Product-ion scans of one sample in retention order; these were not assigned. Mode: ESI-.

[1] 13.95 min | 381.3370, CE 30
| m/z | rel. int. |
|---|---|
| 381.3356 | 100 |
| 209.7576 | 13 |
| 151.4656 | 11 |
| 90.6415 | 13 |
| 82.6240 | 11 |
| 75.8517 | 11 |
| 71.5025 | 11 |
| 68.1207 | 11 |
| 64.2188 | 12 |
| 54.0758 | 11 |

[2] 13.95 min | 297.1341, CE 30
| m/z | rel. int. |
|---|---|
| 53.8986 | 100 |

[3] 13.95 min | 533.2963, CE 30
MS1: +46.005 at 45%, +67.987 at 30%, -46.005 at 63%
| m/z | rel. int. |
|---|---|
| 281.8768 | 41 |
| 271.9280 | 48 |
| 173.0440 | 43 |
| 59.0139 | 100 |

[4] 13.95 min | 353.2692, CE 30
| m/z | rel. int. |
|---|---|
| 3910.1313 | 61 |
| 3568.9604 | 55 |
| 1622.6631 | 70 |
| 1410.2876 | 57 |
| 887.2050 | 44 |
| 794.5700 | 49 |
| 618.4810 | 50 |
| 522.6383 | 44 |
| 464.1038 | 43 |
| 353.3102 | 74 |
| 353.2647 | 100 |

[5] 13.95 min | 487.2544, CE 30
| m/z | rel. int. |
|---|---|
| 102.9772 | 33 |
| 59.0138 | 100 |

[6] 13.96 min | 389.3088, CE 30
| m/z | rel. int. |
|---|---|
| 87.0090 | 8 |
| 74.0417 | 5 |
| 65.8941 | 5 |
| 59.0138 | 100 |

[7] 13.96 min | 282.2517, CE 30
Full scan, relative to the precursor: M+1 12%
| m/z | rel. int. |
|---|---|
| 282.2520 | 100 |
| 82.4853 | 6 |

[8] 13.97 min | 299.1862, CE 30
| m/z | rel. int. |
|---|---|
| 299.1901 | 100 |
| 281.2131 | 32 |
| 239.1631 | 36 |
| 236.0322 | 33 |
| 191.0276 | 33 |
| 182.1922 | 34 |
| 176.8987 | 33 |
| 139.0939 | 30 |
| 87.0090 | 35 |
| 69.0351 | 30 |
| 59.0140 | 64 |

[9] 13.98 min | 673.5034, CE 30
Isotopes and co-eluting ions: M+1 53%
| m/z | rel. int. |
|---|---|
| 622.8452 | 93 |
| 223.1643 | 87 |
| 210.0610 | 100 |

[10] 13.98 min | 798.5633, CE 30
| m/z | rel. int. |
|---|---|
| 798.5672 | 24 |
| 729.4638 | 5 |
| 716.5222 | 28 |
| 466.2934 | 6 |
| 316.9029 | 5 |
| 307.2657 | 9 |
| 295.2668 | 18 |
| 293.2470 | 8 |
| 281.2487 | 100 |
| 269.2483 | 31 |
| 268.2363 | 9 |
| 267.2331 | 71 |
| 255.2336 | 8 |

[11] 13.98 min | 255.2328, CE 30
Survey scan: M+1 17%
| m/z | rel. int. |
|---|---|
| 255.2325 | 100 |
| 87.0085 | 1 |

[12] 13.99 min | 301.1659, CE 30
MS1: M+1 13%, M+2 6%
| m/z | rel. int. |
|---|---|
| 301.1667 | 79 |
| 286.1363 | 84 |
| 218.0732 | 100 |
| 217.0728 | 88 |
| 59.0137 | 72 |

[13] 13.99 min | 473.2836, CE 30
| m/z | rel. int. |
|---|---|
| 473.2825 | 100 |
| 143.0715 | 7 |
| 87.0090 | 10 |
| 59.0139 | 29 |

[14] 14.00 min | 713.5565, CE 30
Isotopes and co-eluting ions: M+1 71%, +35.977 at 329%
| m/z | rel. int. |
|---|---|
| 687.2048 | 80 |
| 268.2355 | 90 |
| 267.2349 | 95 |
| 190.8340 | 86 |
| 87.9112 | 78 |
| 83.8863 | 100 |

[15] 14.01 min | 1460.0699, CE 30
| m/z | rel. int. |
|---|---|
| 1340.4558 | 3 |
| 743.5461 | 3 |
| 742.5393 | 18 |
| 716.5215 | 18 |
| 478.2909 | 4 |
| 475.5482 | 3 |
| 282.2534 | 3 |
| 281.2486 | 100 |
| 281.2090 | 6 |
| 269.2489 | 7 |
| 268.2364 | 3 |
| 267.2323 | 20 |
| 255.2348 | 5 |

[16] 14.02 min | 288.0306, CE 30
| m/z | rel. int. |
|---|---|
| 228.9830 | 4 |
| 227.9725 | 14 |
| 203.9725 | 10 |
| 185.9618 | 4 |
| 59.0138 | 100 |

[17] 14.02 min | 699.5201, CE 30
| m/z | rel. int. |
|---|---|
| 466.3260 | 8 |
| 252.2064 | 6 |
| 251.2013 | 100 |
| 185.9483 | 4 |
| 164.1982 | 3 |
| 134.9052 | 3 |
| 101.0436 | 4 |

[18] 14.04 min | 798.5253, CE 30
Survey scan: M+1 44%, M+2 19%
| m/z | rel. int. |
|---|---|
| 716.5208 | 35 |
| 293.2495 | 32 |
| 283.2641 | 9 |
| 282.2518 | 11 |
| 281.2484 | 100 |
| 269.2486 | 14 |
| 267.2656 | 8 |
| 267.2334 | 58 |
| 255.2336 | 16 |
| 253.2183 | 31 |
| 181.0820 | 7 |
| 165.8127 | 7 |
| 130.0902 | 8 |

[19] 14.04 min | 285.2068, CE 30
| m/z | rel. int. |
|---|---|
| 285.2069 | 100 |
| 59.0138 | 78 |

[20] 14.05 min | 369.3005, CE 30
| m/z | rel. int. |
|---|---|
| 369.2972 | 100 |
| 347.8084 | 33 |
| 192.1189 | 31 |
| 191.0643 | 33 |
| 181.9780 | 30 |
| 151.9573 | 32 |
| 99.0084 | 35 |
| 61.9138 | 31 |
| 59.0137 | 68 |

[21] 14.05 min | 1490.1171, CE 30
| m/z | rel. int. |
|---|---|
| 1210.5436 | 18 |
| 716.5248 | 59 |
| 564.8392 | 16 |
| 319.8740 | 14 |
| 283.2617 | 13 |
| 281.2489 | 100 |
| 269.2470 | 20 |
| 267.2341 | 49 |
| 255.2346 | 27 |
| 253.2160 | 74 |
| 199.9605 | 13 |

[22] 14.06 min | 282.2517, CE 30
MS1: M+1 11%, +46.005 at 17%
| m/z | rel. int. |
|---|---|
| 282.2518 | 100 |
| 250.4567 | 7 |
| 196.2223 | 7 |
| 138.5496 | 7 |
| 125.5209 | 7 |
| 81.7099 | 7 |
| 72.8106 | 5 |

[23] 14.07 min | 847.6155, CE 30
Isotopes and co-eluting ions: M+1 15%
| m/z | rel. int. |
|---|---|
| 773.5812 | 62 |
| 772.5815 | 13 |
| 647.2189 | 9 |
| 297.2701 | 46 |
| 296.2682 | 100 |
| 295.2643 | 68 |
| 269.2379 | 49 |
| 268.2365 | 83 |
| 268.2033 | 11 |
| 267.2339 | 68 |
| 125.1528 | 9 |
| 119.1467 | 8 |

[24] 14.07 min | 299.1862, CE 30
| m/z | rel. int. |
|---|---|
| 299.1894 | 100 |
| 113.0985 | 26 |
| 113.0592 | 34 |
| 87.0090 | 66 |
| 59.0139 | 88 |

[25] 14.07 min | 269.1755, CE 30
| m/z | rel. int. |
|---|---|
| 269.1768 | 100 |
| 190.1030 | 47 |

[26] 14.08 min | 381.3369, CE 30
| m/z | rel. int. |
|---|---|
| 381.3317 | 100 |
| 212.1360 | 13 |
| 123.9235 | 13 |
| 100.0271 | 13 |

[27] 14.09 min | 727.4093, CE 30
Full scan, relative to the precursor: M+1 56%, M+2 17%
| m/z | rel. int. |
|---|---|
| 462.0788 | 6 |
| 302.1693 | 9 |
| 301.2061 | 9 |
| 301.1655 | 100 |
| 280.2366 | 6 |
| 279.2295 | 10 |

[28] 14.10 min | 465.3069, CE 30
| m/z | rel. int. |
|---|---|
| 323.0135 | 24 |
| 270.2482 | 29 |
| 59.0139 | 100 |

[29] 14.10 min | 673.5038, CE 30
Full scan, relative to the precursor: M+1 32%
| m/z | rel. int. |
|---|---|
| 559.9477 | 82 |
| 276.3065 | 75 |
| 264.5823 | 94 |
| 196.2057 | 100 |
| 165.7432 | 78 |
| 121.6864 | 74 |
| 118.2523 | 92 |

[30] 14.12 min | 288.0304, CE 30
| m/z | rel. int. |
|---|---|
| 227.9731 | 15 |
| 203.9728 | 12 |
| 185.9628 | 5 |
| 59.0138 | 100 |

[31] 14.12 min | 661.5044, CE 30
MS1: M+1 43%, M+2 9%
| m/z | rel. int. |
|---|---|
| 601.4954 | 100 |
| 540.8395 | 90 |
| 105.5915 | 76 |
| 74.4166 | 80 |

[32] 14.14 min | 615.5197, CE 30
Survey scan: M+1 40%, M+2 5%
| m/z | rel. int. |
|---|---|
| 485.5757 | 90 |
| 99.8931 | 95 |
| 99.3695 | 100 |

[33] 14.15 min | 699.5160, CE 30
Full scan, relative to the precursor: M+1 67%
| m/z | rel. int. |
|---|---|
| 546.8394 | 4 |
| 535.8608 | 4 |
| 513.4210 | 4 |
| 437.3059 | 10 |
| 333.8217 | 4 |
| 280.2347 | 8 |
| 279.2328 | 100 |
| 239.2027 | 6 |
| 145.8633 | 4 |
| 131.0875 | 5 |

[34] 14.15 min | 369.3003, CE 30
| m/z | rel. int. |
|---|---|
| 193.8493 | 44 |
| 144.8288 | 44 |
| 66.9774 | 49 |
| 59.0139 | 100 |

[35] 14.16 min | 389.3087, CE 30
| m/z | rel. int. |
|---|---|
| 338.9764 | 5 |
| 98.6903 | 4 |
| 87.0085 | 6 |
| 62.7876 | 4 |
| 59.0138 | 100 |
| 53.4891 | 4 |

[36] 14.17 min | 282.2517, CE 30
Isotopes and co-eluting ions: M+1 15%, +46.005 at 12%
| m/z | rel. int. |
|---|---|
| 282.2516 | 100 |
| 227.5572 | 8 |
| 122.5854 | 7 |

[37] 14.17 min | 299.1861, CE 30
| m/z | rel. int. |
|---|---|
| 299.1893 | 82 |
| 217.0034 | 31 |
| 113.0604 | 30 |
| 97.0655 | 28 |
| 87.0089 | 46 |
| 59.0140 | 100 |

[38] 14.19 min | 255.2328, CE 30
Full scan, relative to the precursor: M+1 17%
| m/z | rel. int. |
|---|---|
| 255.2324 | 100 |
| 87.0086 | 1 |

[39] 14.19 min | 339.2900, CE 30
| m/z | rel. int. |
|---|---|
| 339.2903 | 100 |
| 97.8735 | 7 |

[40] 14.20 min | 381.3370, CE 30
| m/z | rel. int. |
|---|---|
| 381.3339 | 100 |
| 242.7744 | 25 |
| 194.1970 | 27 |
| 142.0061 | 26 |
| 82.9483 | 22 |

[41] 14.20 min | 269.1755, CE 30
| m/z | rel. int. |
|---|---|
| 269.1761 | 100 |
| 94.9631 | 39 |

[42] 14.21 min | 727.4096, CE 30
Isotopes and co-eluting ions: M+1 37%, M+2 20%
| m/z | rel. int. |
|---|---|
| 301.1665 | 31 |
| 280.2367 | 28 |
| 279.2310 | 100 |
| 278.2211 | 43 |
| 277.2181 | 39 |
| 161.1846 | 13 |
| 140.8470 | 11 |

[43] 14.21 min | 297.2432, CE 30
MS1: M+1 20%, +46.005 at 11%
| m/z | rel. int. |
|---|---|
| 297.2440 | 100 |
| 253.8093 | 4 |

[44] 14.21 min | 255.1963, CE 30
| m/z | rel. int. |
|---|---|
| 255.2595 | 2 |
| 255.2323 | 100 |
| 255.1969 | 11 |
| 255.1602 | 2 |

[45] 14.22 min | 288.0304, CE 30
| m/z | rel. int. |
|---|---|
| 228.9804 | 5 |
| 227.9734 | 16 |
| 203.9730 | 10 |
| 185.9627 | 5 |
| 59.0138 | 100 |

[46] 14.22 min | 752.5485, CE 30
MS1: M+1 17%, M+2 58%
| m/z | rel. int. |
|---|---|
| 752.5510 | 37 |
| 468.3351 | 18 |
| 467.3336 | 25 |
| 466.3302 | 12 |
| 450.3280 | 7 |
| 449.3204 | 5 |
| 448.3210 | 6 |
| 438.3848 | 3 |
| 326.2896 | 4 |
| 305.2485 | 22 |
| 303.2235 | 47 |
| 302.2206 | 100 |
| 301.2173 | 78 |
| 281.2487 | 11 |
| 279.2323 | 22 |
| 259.2360 | 5 |
| 258.2312 | 20 |
| 257.2278 | 14 |
| 124.8469 | 3 |
| 118.8586 | 4 |

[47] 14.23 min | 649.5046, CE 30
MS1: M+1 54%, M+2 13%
| m/z | rel. int. |
|---|---|
| 317.2724 | 84 |
| 292.3141 | 100 |
| 266.7737 | 86 |
| 142.5575 | 82 |
| 93.4082 | 90 |
| 89.7848 | 81 |

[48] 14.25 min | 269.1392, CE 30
| m/z | rel. int. |
|---|---|
| 72.9931 | 100 |

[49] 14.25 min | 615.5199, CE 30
| m/z | rel. int. |
|---|---|
| 559.2069 | 100 |
| 373.7130 | 97 |
| 217.0216 | 97 |
| 78.9862 | 85 |

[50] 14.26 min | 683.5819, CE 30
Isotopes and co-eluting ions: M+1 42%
| m/z | rel. int. |
|---|---|
| 647.8111 | 95 |
| 589.0842 | 80 |
| 296.2044 | 100 |
| 221.7580 | 86 |
| 212.9141 | 86 |

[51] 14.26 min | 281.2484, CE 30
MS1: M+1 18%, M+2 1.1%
| m/z | rel. int. |
|---|---|
| 281.2485 | 100 |
| 51.9349 | 2 |

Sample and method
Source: Caenorhabditis elegans
Instrument: Thermo Orbitrap ID-X Tribrid
Genotype: wild type
Medium: NGM plates with OP50, 51 mM NaCl
Time: day 1 adult
Material: whole worms (day 1 adults)
Method: negative mode lipidomics, C18
Sample: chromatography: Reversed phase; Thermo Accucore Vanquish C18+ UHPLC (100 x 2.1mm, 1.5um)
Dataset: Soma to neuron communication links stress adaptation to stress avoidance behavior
